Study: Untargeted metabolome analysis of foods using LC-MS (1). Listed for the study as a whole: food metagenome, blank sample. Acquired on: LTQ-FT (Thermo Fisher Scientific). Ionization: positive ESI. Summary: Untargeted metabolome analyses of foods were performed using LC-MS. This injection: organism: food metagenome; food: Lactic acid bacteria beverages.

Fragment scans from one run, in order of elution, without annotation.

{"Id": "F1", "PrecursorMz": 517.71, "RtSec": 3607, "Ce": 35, "peakList": {"257.2420": 0.57,"307.3571": 0.12,"334.0143": 0.17,"336.8372": 0.38,"340.9560": 0.42,"363.6942": 0.21,"383.7925": 0.50,"387.2750": 0.09,"426.8651": 0.41,"429.4341": 0.52,"437.7692": 0.11,"448.4053": 0.16,"450.0771": 0.21,"454.1858": 0.69,"457.4716": 0.34,"471.1377": 0.28,"472.7075": 0.35,"474.8316": 0.29,"479.4737": 0.25,"480.2616": 0.29,"486.0250": 0.50,"499.1411": 1.00,"500.4490": 0.13,"506.8442": 0.67}}

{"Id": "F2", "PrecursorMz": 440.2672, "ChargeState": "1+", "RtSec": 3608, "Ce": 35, "peakList": {"131.1384": 0.13,"136.8951": 0.32,"141.0361": 0.12,"166.9716": 0.25,"185.0739": 0.26,"186.7850": 0.11,"242.0284": 0.21,"270.2546": 0.14,"277.2096": 0.25,"289.8321": 0.09,"305.3327": 0.10,"324.3307": 0.16,"332.3079": 0.07,"355.4385": 0.16,"359.7852": 0.07,"370.8362": 0.22,"373.0340": 0.13,"383.7673": 0.13,"386.4396": 0.05,"387.0570": 0.34,"391.1133": 0.13,"398.9975": 0.09,"404.9898": 0.56,"411.6513": 0.06,"412.3056": 0.16,"421.2802": 0.07,"422.1124": 1.00,"423.1153": 0.67}}

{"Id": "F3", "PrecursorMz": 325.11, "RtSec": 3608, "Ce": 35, "peakList": {"212.1283": 0.03,"268.1879": 1.00,"269.2333": 0.23,"289.0103": 0.03,"307.2233": 0.06}}

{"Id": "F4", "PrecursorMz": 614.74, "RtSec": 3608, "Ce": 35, "peakList": {"268.2967": 0.19,"272.1229": 0.07,"303.1107": 0.07,"369.0230": 0.16,"404.2773": 0.22,"431.7919": 0.53,"437.7867": 0.34,"518.0568": 0.10,"532.7856": 0.44,"533.5247": 0.26,"536.0735": 0.14,"544.1894": 0.14,"572.9019": 0.09,"584.5836": 0.48,"596.3842": 0.55,"597.2180": 1.00,"605.3542": 0.80}}

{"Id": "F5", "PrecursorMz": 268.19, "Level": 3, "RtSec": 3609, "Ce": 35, "peakList": {"119.7964": 0.03,"212.0267": 1.00,"252.2149": 0.09}}

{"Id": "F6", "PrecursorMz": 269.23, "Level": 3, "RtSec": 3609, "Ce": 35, "peakList": {"120.1815": 0.02,"184.0295": 0.02,"212.0928": 0.40,"213.0380": 1.00,"253.3161": 0.05}}

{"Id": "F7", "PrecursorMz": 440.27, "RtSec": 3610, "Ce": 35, "peakList": {"173.1833": 0.08,"187.1353": 0.21,"189.2138": 0.07,"231.1478": 0.10,"253.2630": 0.12,"256.7935": 0.14,"261.0374": 0.10,"277.3165": 0.23,"286.9489": 0.17,"298.9937": 0.15,"305.2022": 0.15,"306.0052": 0.34,"326.7090": 0.12,"353.3798": 0.36,"371.2899": 0.19,"380.2082": 0.09,"387.0257": 0.26,"394.2307": 0.17,"395.4533": 0.20,"396.3011": 0.10,"399.4022": 0.62,"404.9517": 1.00,"409.2599": 0.09,"412.1696": 0.19,"422.2679": 0.98,"423.3048": 0.22}}

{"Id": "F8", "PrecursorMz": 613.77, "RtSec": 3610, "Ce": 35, "peakList": {"455.1951": 0.86,"458.1472": 0.22,"485.3501": 0.34,"489.2413": 0.40,"553.0873": 0.22,"574.1403": 0.70,"594.6516": 0.56,"595.7910": 1.00}}

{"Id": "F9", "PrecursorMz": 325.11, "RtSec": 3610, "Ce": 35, "peakList": {"212.1091": 0.02,"268.1532": 1.00,"269.2651": 0.26,"281.2168": 0.01,"288.9826": 0.03,"307.1939": 0.08}}

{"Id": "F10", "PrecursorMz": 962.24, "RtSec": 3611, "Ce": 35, "peakList": {"318.3683": 0.13,"580.8116": 0.13,"928.5195": 0.44,"933.7421": 1.00}}

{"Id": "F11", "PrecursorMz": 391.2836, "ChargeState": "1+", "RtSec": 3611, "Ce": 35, "peakList": {"124.9932": 0.07,"142.9674": 0.06,"147.1675": 0.07,"149.0076": 1.00,"150.0670": 0.15,"152.9866": 0.08,"160.8391": 0.07,"170.7990": 0.09,"177.0366": 0.08,"193.0060": 0.09,"195.1667": 0.10,"197.0869": 0.10,"239.2699": 0.12,"260.9646": 0.45,"261.9051": 0.20,"279.0400": 0.20,"280.1050": 0.61,"284.9728": 0.11,"302.2251": 0.07,"311.0516": 0.06,"325.0536": 0.17,"336.3581": 0.06,"338.7708": 0.09,"343.1773": 0.47,"350.9995": 0.12,"357.2210": 0.22,"374.2107": 0.65,"375.2921": 0.20}}

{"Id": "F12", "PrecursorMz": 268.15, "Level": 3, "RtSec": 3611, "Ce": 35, "peakList": {"212.1211": 1.00,"252.3055": 0.08,"253.0208": 0.03}}

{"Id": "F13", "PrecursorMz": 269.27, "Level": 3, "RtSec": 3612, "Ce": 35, "peakList": {"156.4952": 0.03,"166.3705": 0.01,"212.1175": 0.25,"213.0598": 1.00,"225.0025": 0.01,"241.2935": 0.06,"253.0986": 0.07}}

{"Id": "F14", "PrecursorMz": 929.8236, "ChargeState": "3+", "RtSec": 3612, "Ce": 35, "peakList": {"909.7491": 0.17,"1861.3121": 0.18,"1879.1189": 0.19,"1907.3885": 0.23,"1915.8378": 0.17,"1918.0320": 0.23,"1941.1949": 0.21,"1942.4991": 0.21,"1947.3575": 0.36,"1948.2756": 0.49,"1951.5071": 0.51,"1957.5187": 0.34,"1959.0320": 0.17,"1964.9070": 0.67,"1972.1781": 0.49,"1973.6422": 0.33,"1974.7697": 0.20,"1975.8741": 0.26,"1977.5548": 0.81,"1980.1584": 0.81,"1983.0964": 0.17,"1984.0193": 0.62,"1985.0339": 1.00,"1989.3431": 1.00,"1990.2814": 0.19,"1992.6647": 0.21,"1993.8773": 0.21,"1996.6742": 0.70}}

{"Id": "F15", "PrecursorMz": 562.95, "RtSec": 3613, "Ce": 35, "peakList": {"265.2092": 0.23,"280.9641": 0.13,"306.1409": 0.13,"311.1304": 0.36,"380.9988": 0.29,"402.4067": 0.25,"436.0750": 0.21,"459.1158": 0.16,"473.1683": 0.10,"505.4223": 0.08,"508.1147": 0.54,"514.2309": 0.07,"516.2725": 0.14,"531.5460": 0.14,"545.1504": 1.00}}

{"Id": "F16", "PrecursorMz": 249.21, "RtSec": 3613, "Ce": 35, "peakList": {"101.0121": 0.06,"114.8443": 0.38,"131.1573": 0.02,"133.0038": 0.02,"135.0954": 0.02,"148.9309": 0.04,"150.9863": 0.01,"156.9111": 0.04,"158.8466": 0.01,"161.0327": 0.02,"172.9871": 1.00,"174.8578": 0.09,"189.0849": 0.02,"191.0005": 0.06,"193.1192": 0.03,"203.0940": 0.04,"204.7560": 0.02,"213.0581": 0.02,"231.0518": 0.34,"231.9233": 0.01}}

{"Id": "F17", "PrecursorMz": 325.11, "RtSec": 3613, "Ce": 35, "peakList": {"136.9574": 0.01,"184.2055": 0.01,"211.0493": 0.01,"211.9592": 0.02,"213.1568": 0.01,"235.0565": 0.02,"253.2448": 0.02,"259.1682": 0.01,"268.1442": 1.00,"269.1444": 0.37,"271.2321": 0.01,"279.0165": 0.02,"281.3461": 0.01,"288.8071": 0.11,"297.2028": 0.01,"304.3811": 0.01,"307.2372": 0.13}}

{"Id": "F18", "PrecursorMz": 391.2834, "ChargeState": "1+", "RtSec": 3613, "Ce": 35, "peakList": {"114.0319": 0.09,"141.0739": 0.12,"148.9288": 1.00,"165.0806": 0.12,"166.9731": 0.30,"168.0703": 0.38,"169.1399": 0.09,"179.1653": 0.08,"192.7924": 0.11,"221.2725": 0.24,"233.8477": 0.08,"235.1313": 0.09,"257.0093": 0.10,"261.3258": 0.13,"266.1931": 0.11,"271.3133": 0.09,"272.1948": 0.09,"279.0890": 0.59,"280.0580": 0.34,"318.2108": 0.18,"321.0951": 0.14,"324.7632": 0.18,"328.9249": 0.12,"356.1175": 0.40,"357.1405": 0.11,"361.1779": 0.44,"362.0802": 0.09,"374.9800": 0.99}}

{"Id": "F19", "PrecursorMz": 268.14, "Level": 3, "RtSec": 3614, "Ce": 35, "peakList": {"157.1530": 0.01,"212.0931": 1.00,"252.0271": 0.06}}

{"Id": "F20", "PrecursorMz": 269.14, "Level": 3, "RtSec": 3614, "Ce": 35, "peakList": {"166.9384": 0.04,"212.2305": 0.43,"213.1412": 1.00,"253.2519": 0.03}}

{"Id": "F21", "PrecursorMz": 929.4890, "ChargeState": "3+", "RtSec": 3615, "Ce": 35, "peakList": {"874.4481": 0.04,"991.0794": 0.08,"1849.3009": 0.03,"1860.6257": 0.09,"1865.3010": 0.08,"1896.1536": 0.05,"1916.4088": 0.07,"1919.2512": 0.10,"1938.6379": 0.10,"1939.7118": 0.11,"1946.6550": 0.05,"1948.4799": 0.15,"1954.9059": 0.20,"1957.3557": 0.08,"1958.1456": 0.05,"1963.1180": 0.04,"1967.1052": 0.19,"1974.0520": 0.08,"1975.1041": 0.04,"1977.2804": 0.06,"1979.6395": 0.20,"1980.9358": 0.09,"1984.6702": 0.14,"1988.2712": 0.08,"1991.4596": 0.49,"1992.7014": 1.00,"1995.3665": 0.09,"1996.7506": 0.07}}

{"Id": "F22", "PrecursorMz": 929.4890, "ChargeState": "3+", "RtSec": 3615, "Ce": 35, "peakList": {"874.6620": 0.13,"991.4811": 0.29,"1752.3356": 0.08,"1903.6692": 0.95,"1918.6862": 0.59,"1919.3131": 0.16,"1923.9910": 0.09,"1928.5333": 0.15,"1932.2493": 0.10,"1935.3861": 0.11,"1938.7174": 0.08,"1940.5336": 0.10,"1942.6078": 0.08,"1946.7117": 0.21,"1951.4117": 0.51,"1961.3934": 0.32,"1962.4911": 0.41,"1966.4065": 0.16,"1969.6722": 0.16,"1972.8079": 0.28,"1982.1672": 0.41,"1985.1339": 0.15,"1987.5668": 0.17,"1988.3595": 0.41,"1993.3026": 0.31,"1996.2084": 1.00,"1998.3719": 0.12,"1999.2909": 0.22}}

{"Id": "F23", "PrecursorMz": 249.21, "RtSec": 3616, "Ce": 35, "peakList": {"100.9058": 0.03,"109.0851": 0.02,"116.9128": 0.10,"122.0906": 0.01,"132.9474": 0.03,"140.1771": 0.01,"158.9275": 0.03,"172.9623": 1.00,"174.9567": 0.06,"175.9438": 0.01,"177.9697": 0.01,"182.9414": 0.01,"189.0515": 0.03,"200.1403": 0.04,"203.2033": 0.06,"204.8663": 0.01,"208.0504": 0.03,"231.0299": 0.38}}

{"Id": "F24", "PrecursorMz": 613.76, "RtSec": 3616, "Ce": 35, "peakList": {"332.1913": 0.49,"355.2679": 0.10,"377.0702": 0.66,"432.8891": 0.43,"470.4516": 0.55,"514.8560": 0.25,"522.3691": 0.93,"525.5701": 0.68,"550.6125": 0.16,"551.7662": 0.12,"552.9673": 0.28,"569.1994": 0.59,"577.2013": 0.72,"595.3416": 1.00,"604.3201": 0.32}}

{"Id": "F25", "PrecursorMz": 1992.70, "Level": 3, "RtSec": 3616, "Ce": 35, "peakList": {"1813.6816": 0.12,"1816.6765": 0.18,"1854.5146": 0.75,"1858.0762": 0.51,"1878.2886": 0.31,"1881.5610": 0.72,"1888.8875": 0.67,"1906.0938": 0.19,"1922.4050": 0.21,"1928.2864": 0.23,"1931.0173": 1.00,"1948.4651": 0.52,"1955.3093": 0.19,"1956.5605": 0.15,"1957.8469": 0.34,"1959.1384": 0.21,"1960.9653": 0.16,"1963.0737": 0.17,"1964.1863": 0.18,"1968.6960": 0.14,"1977.9060": 0.25,"1979.1675": 0.61,"1980.4507": 0.28,"1981.5720": 0.27,"1983.1948": 0.20,"1987.4705": 0.39,"1988.6917": 0.14,"1989.7803": 0.70}}

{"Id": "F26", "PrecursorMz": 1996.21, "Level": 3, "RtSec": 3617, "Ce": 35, "peakList": {"1696.2336": 0.05,"1869.0664": 0.16,"1885.5234": 0.21,"1901.5161": 0.19,"1912.4360": 0.05,"1914.4709": 0.08,"1919.1414": 0.07,"1932.9690": 0.03,"1935.8340": 0.15,"1951.8010": 0.05,"1954.3665": 0.04,"1956.0903": 0.04,"1961.3186": 0.08,"1964.0081": 1.00,"1967.2087": 0.09,"1969.5334": 0.07,"1970.5547": 0.11,"1971.2869": 0.34,"1972.0044": 0.13,"1975.5164": 0.04,"1977.5759": 0.06,"1979.9841": 0.14,"1981.2971": 0.06,"1983.4685": 0.04,"1986.3088": 0.04,"1988.2964": 0.21,"1989.9885": 0.73,"1992.2268": 0.18}}

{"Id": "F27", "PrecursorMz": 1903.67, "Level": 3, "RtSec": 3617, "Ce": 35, "peakList": {"1755.2422": 0.09,"1764.2316": 0.08,"1767.3984": 0.08,"1770.4979": 0.07,"1790.5924": 0.10,"1793.7355": 0.07,"1815.0603": 0.22,"1821.1243": 0.19,"1835.9474": 0.18,"1841.8835": 0.21,"1851.2876": 0.18,"1854.1456": 0.16,"1856.6271": 0.07,"1860.8481": 0.31,"1864.5573": 0.31,"1865.2676": 0.09,"1868.3322": 0.20,"1869.2839": 0.13,"1873.5847": 0.49,"1876.0089": 0.06,"1879.4451": 0.24,"1884.0282": 1.00,"1888.8430": 0.08,"1891.6443": 0.56,"1893.2408": 0.10,"1894.0104": 0.15,"1897.4725": 0.15,"1898.6785": 0.25}}

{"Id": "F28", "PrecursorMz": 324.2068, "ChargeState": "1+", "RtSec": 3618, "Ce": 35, "peakList": {"212.0654": 0.02,"268.1587": 1.00,"306.2109": 0.02}}

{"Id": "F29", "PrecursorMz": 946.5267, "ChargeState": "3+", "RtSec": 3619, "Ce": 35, "peakList": {"843.9522": 0.17,"882.6386": 0.20,"898.6329": 0.16,"907.6785": 1.00,"1048.7693": 0.21,"1120.5082": 0.15,"1199.3914": 0.42,"1304.4589": 0.39,"1911.7618": 0.53,"1937.3518": 0.16,"1939.2003": 0.15,"1939.8783": 0.33,"1946.3007": 0.24,"1949.8751": 0.22,"1957.3660": 0.53,"1961.9188": 0.19,"1971.3040": 0.51,"1972.9618": 0.16,"1975.8333": 0.17,"1976.9528": 0.20,"1979.6830": 0.32,"1981.7107": 0.31,"1983.6329": 0.32,"1984.9578": 0.19,"1988.6150": 0.29,"1989.8268": 0.17,"1994.3997": 0.58,"1997.0847": 0.25}}

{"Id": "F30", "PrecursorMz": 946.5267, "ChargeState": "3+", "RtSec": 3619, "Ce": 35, "peakList": {"731.1238": 0.13,"843.5782": 0.14,"907.5120": 0.63,"1151.9178": 0.15,"1304.0487": 0.36,"1870.6488": 0.20,"1871.3601": 0.20,"1926.3824": 0.15,"1931.4562": 0.38,"1934.2717": 0.48,"1936.8401": 0.20,"1948.9655": 0.15,"1956.5403": 0.14,"1960.9026": 0.50,"1964.0878": 1.00,"1968.7318": 0.89,"1974.5398": 0.28,"1976.0450": 1.00,"1979.1594": 0.12,"1983.8132": 0.33,"1986.1373": 0.66,"1988.8754": 0.33,"1990.0940": 0.15,"1991.0787": 0.16,"1991.9476": 0.64,"1992.9886": 0.65,"1993.9534": 0.29,"1998.1433": 0.51}}

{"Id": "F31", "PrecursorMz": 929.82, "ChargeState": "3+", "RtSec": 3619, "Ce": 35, "peakList": {"1845.9480": 0.04,"1924.3480": 0.05,"1934.9504": 0.10,"1939.9716": 0.05,"1941.1790": 0.04,"1942.3712": 0.12,"1946.4509": 0.06,"1948.8712": 0.05,"1950.9148": 0.05,"1956.9153": 0.19,"1958.2008": 0.12,"1963.8245": 1.00,"1965.6218": 0.04,"1966.5873": 0.24,"1969.6124": 0.59,"1970.8165": 0.07,"1972.3665": 0.11,"1973.9753": 0.05,"1975.2572": 0.08,"1976.5062": 0.05,"1979.1840": 0.13,"1986.7999": 0.04,"1987.4410": 0.15,"1991.2942": 0.10,"1994.7351": 0.05,"1996.7157": 0.26,"1997.4454": 0.07,"1999.2365": 0.04}}

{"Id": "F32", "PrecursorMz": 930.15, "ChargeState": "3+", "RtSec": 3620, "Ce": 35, "peakList": {"874.5994": 0.17,"941.4167": 0.18,"1026.5397": 0.37,"1905.9811": 0.86,"1915.8683": 0.34,"1935.0074": 0.29,"1940.2136": 0.20,"1941.2501": 0.48,"1942.1306": 0.19,"1949.8635": 0.48,"1951.5812": 0.24,"1954.5413": 0.39,"1959.6639": 0.32,"1960.2804": 1.00,"1968.2506": 0.30,"1971.5043": 0.16,"1974.8905": 0.31,"1975.8605": 0.28,"1979.5027": 0.60,"1981.4276": 0.26,"1985.2094": 0.23,"1989.5095": 0.27,"1991.6581": 0.57,"1993.0897": 0.53,"1994.1476": 0.29,"1995.1486": 0.29,"1996.9125": 0.71,"1998.7917": 0.29}}

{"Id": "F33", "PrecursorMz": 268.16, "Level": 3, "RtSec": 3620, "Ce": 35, "peakList": {"166.0871": 0.01,"212.0093": 1.00,"225.2594": 0.01,"252.2147": 0.05}}

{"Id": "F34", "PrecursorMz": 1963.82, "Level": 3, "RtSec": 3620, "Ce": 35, "peakList": {"1005.1400": 0.12,"1664.8098": 0.08,"1783.4590": 0.13,"1823.0195": 0.14,"1826.8892": 0.06,"1864.2705": 0.25,"1872.0676": 0.28,"1895.3657": 0.08,"1904.9976": 0.54,"1908.1682": 0.76,"1922.4504": 0.06,"1925.9666": 0.82,"1930.0227": 0.12,"1933.9353": 0.17,"1935.8230": 0.09,"1939.3782": 1.00,"1940.6731": 0.10,"1941.3733": 0.18,"1944.7561": 0.12,"1946.3274": 0.09,"1947.5664": 0.98,"1948.4106": 0.09,"1952.2097": 0.11,"1952.9683": 0.15,"1955.4316": 0.11,"1958.4934": 0.24,"1960.4854": 0.22,"1962.2761": 0.18}}

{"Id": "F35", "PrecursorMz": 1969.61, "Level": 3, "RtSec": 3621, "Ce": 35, "peakList": {"1736.0361": 0.17,"1799.2744": 0.06,"1838.2712": 0.11,"1868.2686": 0.12,"1884.9387": 0.20,"1886.1394": 0.08,"1891.2471": 0.10,"1896.6218": 0.17,"1899.1526": 0.07,"1905.4805": 0.15,"1912.4868": 0.15,"1922.9221": 0.10,"1935.0000": 0.20,"1937.6506": 0.12,"1940.7927": 0.93,"1942.0051": 0.08,"1943.7073": 0.06,"1947.3345": 0.31,"1949.0898": 0.25,"1950.8931": 0.40,"1951.9536": 0.08,"1955.1396": 0.13,"1956.1299": 0.28,"1957.3235": 0.09,"1959.0383": 0.26,"1960.7214": 0.17,"1966.5513": 0.98,"1968.0112": 1.00}}

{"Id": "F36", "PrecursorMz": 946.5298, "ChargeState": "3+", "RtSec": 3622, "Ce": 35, "peakList": {"742.4155": 0.08,"843.7640": 0.08,"849.4556": 0.25,"882.7525": 0.12,"888.4156": 0.14,"898.6370": 0.13,"907.5395": 1.00,"908.3207": 0.10,"1048.5461": 0.21,"1094.5886": 0.11,"1151.7563": 0.08,"1198.9786": 0.17,"1217.3511": 0.16,"1304.0337": 0.39,"1304.7993": 0.08,"1332.4728": 0.09,"1826.1896": 0.16,"1842.1282": 0.08,"1879.8246": 0.10,"1929.9436": 0.82,"1959.2819": 0.09,"1967.5775": 0.35,"1980.4386": 0.37,"1987.8085": 0.08,"1990.4631": 0.43,"1991.8080": 0.08,"1996.2361": 0.49,"1998.0989": 0.10}}

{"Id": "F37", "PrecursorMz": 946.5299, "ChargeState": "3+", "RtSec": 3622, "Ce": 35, "peakList": {"844.7650": 0.05,"898.3499": 0.09,"907.6194": 0.35,"957.2493": 0.07,"1199.0037": 0.14,"1304.6556": 0.23,"1377.6790": 0.06,"1831.2039": 0.09,"1883.4362": 0.06,"1892.7526": 0.30,"1918.3890": 0.24,"1945.5159": 0.12,"1950.7396": 0.13,"1963.7244": 0.50,"1968.5457": 0.28,"1971.6879": 0.32,"1973.3264": 0.08,"1976.2396": 0.07,"1979.1721": 0.11,"1980.8722": 0.08,"1986.1598": 0.23,"1988.9558": 0.05,"1990.5905": 1.00,"1991.6208": 0.13,"1992.9308": 0.16,"1994.6486": 0.17,"1998.4073": 0.35,"1999.5148": 0.71}}

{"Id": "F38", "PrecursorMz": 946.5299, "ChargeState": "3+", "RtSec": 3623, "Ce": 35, "peakList": {"548.3561": 0.03,"731.5833": 0.03,"742.5215": 0.02,"795.8164": 0.04,"844.4061": 0.06,"849.8195": 0.06,"872.9292": 0.03,"907.8260": 0.51,"1048.8669": 0.07,"1075.7107": 0.03,"1095.4916": 0.03,"1120.3799": 0.06,"1121.2695": 0.03,"1199.5696": 0.10,"1217.5057": 0.03,"1304.6937": 0.24,"1332.7919": 0.05,"1377.5160": 0.04,"1378.7057": 0.04,"1907.2657": 0.04,"1937.5248": 0.11,"1940.9117": 0.03,"1965.5409": 0.25,"1970.6741": 0.03,"1975.3679": 0.18,"1988.0305": 1.00,"1992.7284": 0.03,"1999.8077": 0.07}}

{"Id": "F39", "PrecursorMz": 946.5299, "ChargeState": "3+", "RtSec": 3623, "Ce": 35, "peakList": {"907.4562": 0.31,"1120.5592": 0.08,"1377.4886": 0.09,"1798.0710": 0.10,"1865.5189": 0.11,"1891.1653": 0.11,"1905.0265": 0.15,"1909.6082": 0.10,"1915.5139": 0.09,"1923.1840": 0.09,"1941.0326": 0.30,"1945.2170": 1.00,"1947.5106": 0.31,"1952.1492": 0.31,"1953.3336": 0.15,"1956.7844": 0.08,"1958.0134": 0.12,"1966.0681": 0.09,"1970.1703": 0.10,"1977.6740": 0.30,"1978.5477": 0.16,"1983.9064": 0.21,"1985.5165": 0.14,"1987.2991": 0.15,"1991.1161": 0.16,"1992.9963": 0.16,"1996.4869": 0.18,"1997.7355": 0.15}}

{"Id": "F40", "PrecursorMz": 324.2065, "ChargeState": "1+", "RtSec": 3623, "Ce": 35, "peakList": {"212.0850": 0.03,"268.1681": 1.00}}

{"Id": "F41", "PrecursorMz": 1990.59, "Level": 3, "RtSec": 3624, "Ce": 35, "peakList": {"1839.6462": 0.07,"1863.9961": 0.13,"1900.1360": 0.06,"1905.9924": 0.12,"1906.7117": 0.06,"1909.2515": 0.19,"1917.7488": 0.37,"1921.8650": 0.22,"1931.2888": 0.62,"1932.2466": 0.09,"1942.1213": 0.06,"1943.3206": 0.09,"1948.0525": 0.21,"1950.0974": 0.06,"1952.8308": 0.12,"1955.6404": 0.10,"1956.5173": 0.09,"1961.3738": 0.10,"1963.4954": 0.38,"1971.4194": 1.00,"1975.8853": 0.13,"1978.2576": 0.23,"1979.2715": 0.06,"1981.8044": 0.12,"1984.4578": 0.10,"1985.1626": 0.70,"1987.5867": 0.50,"1988.5254": 0.50}}

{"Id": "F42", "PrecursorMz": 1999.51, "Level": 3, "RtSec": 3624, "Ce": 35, "peakList": {"1814.3989": 0.12,"1838.1121": 0.18,"1852.9731": 0.23,"1861.9639": 0.13,"1891.1213": 0.10,"1910.2229": 0.25,"1918.6013": 0.13,"1925.8945": 0.14,"1926.7561": 0.11,"1936.0564": 0.33,"1938.1316": 0.27,"1941.4131": 0.32,"1946.9282": 0.12,"1957.0339": 0.13,"1961.2771": 0.29,"1966.3372": 1.00,"1973.0422": 0.16,"1976.3904": 0.50,"1977.8279": 0.25,"1979.4993": 0.22,"1983.2407": 0.55,"1984.1941": 0.16,"1984.9456": 0.76,"1986.5911": 0.15,"1988.6455": 0.12,"1992.6177": 0.15,"1996.1389": 0.14,"1997.5281": 0.30}}

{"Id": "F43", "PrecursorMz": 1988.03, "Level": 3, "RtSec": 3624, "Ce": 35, "peakList": {"1859.7769": 0.17,"1865.5415": 0.06,"1887.4321": 0.84,"1907.1423": 0.10,"1912.8601": 0.05,"1920.1575": 0.13,"1922.7683": 0.10,"1923.5850": 0.27,"1933.8455": 0.06,"1945.5864": 0.07,"1950.0986": 0.08,"1950.9998": 0.12,"1954.0295": 0.06,"1954.8394": 0.07,"1957.2917": 0.05,"1958.3352": 0.29,"1959.1570": 0.18,"1968.9741": 0.12,"1970.2566": 0.13,"1971.9065": 0.13,"1973.2048": 0.20,"1976.4373": 0.23,"1977.7634": 0.87,"1978.9934": 0.07,"1979.9265": 1.00,"1981.5208": 0.16,"1983.8047": 0.07,"1985.2485": 0.07}}

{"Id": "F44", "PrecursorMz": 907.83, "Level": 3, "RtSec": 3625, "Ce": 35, "peakList": {"441.6553": 0.46,"499.4249": 0.31,"725.6732": 0.55,"730.0178": 0.30,"849.6666": 1.00,"882.6125": 0.86}}

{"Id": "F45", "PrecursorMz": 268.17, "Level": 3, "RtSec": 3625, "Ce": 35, "peakList": {"212.0445": 1.00,"252.1249": 0.05}}

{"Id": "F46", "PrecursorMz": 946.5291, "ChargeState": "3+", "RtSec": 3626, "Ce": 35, "peakList": {"576.3857": 0.07,"787.5314": 0.07,"844.0798": 0.16,"849.6075": 0.14,"869.7018": 0.11,"872.6224": 0.07,"882.5826": 0.07,"898.6259": 0.12,"907.4377": 0.72,"957.3870": 0.13,"970.3878": 0.07,"1048.7966": 0.13,"1094.6420": 0.10,"1120.4111": 0.11,"1151.8635": 0.14,"1199.1476": 0.11,"1217.1855": 0.07,"1304.0903": 0.38,"1304.8788": 0.07,"1377.5406": 0.09,"1686.4164": 0.12,"1970.7581": 0.17,"1979.5175": 0.22,"1981.3612": 1.00,"1991.5104": 0.15,"1994.1866": 0.19,"1995.0118": 0.10,"1997.7156": 0.47}}

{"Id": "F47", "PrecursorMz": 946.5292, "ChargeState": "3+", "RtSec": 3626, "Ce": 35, "peakList": {"672.6761": 0.08,"742.3058": 0.08,"844.1013": 0.13,"849.6875": 0.08,"850.6776": 0.07,"872.3519": 0.14,"888.6745": 0.11,"898.6566": 0.08,"907.6566": 1.00,"957.5911": 0.09,"997.5798": 0.07,"1048.7202": 0.12,"1094.8174": 0.10,"1112.4517": 0.07,"1120.4187": 0.11,"1198.9911": 0.16,"1199.6201": 0.16,"1304.2904": 0.45,"1332.4430": 0.14,"1377.5936": 0.11,"1852.1815": 0.07,"1945.4401": 0.13,"1956.5343": 0.17,"1965.6378": 0.12,"1973.0764": 0.11,"1984.8839": 0.16,"1985.9045": 0.14,"1991.9027": 0.08}}

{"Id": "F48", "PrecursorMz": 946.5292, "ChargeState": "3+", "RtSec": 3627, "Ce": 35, "peakList": {"843.6333": 0.22,"849.5652": 0.19,"872.7628": 0.25,"907.4349": 0.72,"1077.0493": 0.16,"1198.9319": 0.24,"1304.2472": 0.20,"1686.5604": 0.29,"1755.1078": 0.16,"1915.7335": 0.29,"1924.5958": 0.52,"1925.6403": 0.36,"1934.5299": 0.33,"1935.3544": 0.54,"1937.1292": 0.42,"1942.1022": 0.44,"1954.2714": 0.18,"1963.0699": 0.38,"1969.3727": 0.15,"1975.2961": 0.29,"1978.8883": 0.43,"1981.5857": 0.58,"1983.7678": 0.36,"1990.3411": 0.19,"1992.1112": 0.16,"1993.2423": 0.21,"1994.8982": 0.22,"1997.0504": 1.00}}

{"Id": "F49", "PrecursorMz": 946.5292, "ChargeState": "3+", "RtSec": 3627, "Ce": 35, "peakList": {"633.0056": 0.08,"731.4173": 0.12,"742.3616": 0.07,"844.2006": 0.25,"849.6175": 0.12,"883.0138": 0.13,"888.6092": 0.08,"898.5591": 0.15,"907.7897": 1.00,"970.7202": 0.10,"1048.8098": 0.19,"1094.8022": 0.07,"1120.3121": 0.14,"1121.5179": 0.08,"1151.6934": 0.15,"1199.5181": 0.25,"1217.5591": 0.12,"1304.5729": 0.57,"1332.7257": 0.20,"1377.5505": 0.09,"1378.6517": 0.10,"1686.5792": 0.08,"1975.0618": 0.07,"1977.1566": 0.07,"1988.0077": 0.24,"1989.4713": 0.12,"1992.4524": 0.10,"1998.9885": 0.10}}

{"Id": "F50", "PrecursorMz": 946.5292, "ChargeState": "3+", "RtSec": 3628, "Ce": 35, "peakList": {"743.5350": 0.08,"787.5904": 0.08,"844.3819": 0.19,"850.1298": 0.10,"873.1440": 0.07,"883.0734": 0.18,"893.8625": 0.08,"908.2061": 1.00,"971.0777": 0.08,"1049.1575": 0.12,"1049.9465": 0.09,"1152.8541": 0.08,"1199.4525": 0.15,"1200.1636": 0.11,"1218.1726": 0.11,"1274.5432": 0.07,"1304.9698": 0.30,"1305.7673": 0.13,"1333.2931": 0.11,"1378.6239": 0.08,"1898.6581": 0.55,"1914.1267": 0.13,"1933.6632": 0.12,"1951.5720": 0.41,"1968.6985": 0.13,"1983.8757": 0.17,"1986.3365": 0.20,"1990.2849": 0.09}}

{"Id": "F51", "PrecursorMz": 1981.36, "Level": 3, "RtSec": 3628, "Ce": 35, "peakList": {"1733.0989": 0.06,"1785.3486": 0.25,"1881.7061": 0.05,"1886.2307": 0.09,"1900.4771": 0.09,"1907.0134": 0.05,"1909.4031": 0.08,"1911.9971": 0.24,"1914.5750": 0.06,"1921.4856": 0.12,"1925.2173": 0.13,"1930.4221": 0.31,"1936.9392": 0.10,"1937.7937": 0.18,"1940.8733": 0.35,"1945.1799": 0.38,"1949.1694": 0.06,"1953.5459": 0.30,"1959.0886": 0.11,"1961.3774": 0.08,"1963.5010": 0.05,"1966.1643": 0.07,"1967.2947": 0.10,"1968.7678": 0.36,"1972.3240": 0.88,"1973.2095": 0.07,"1975.8276": 1.00,"1977.7224": 0.11}}
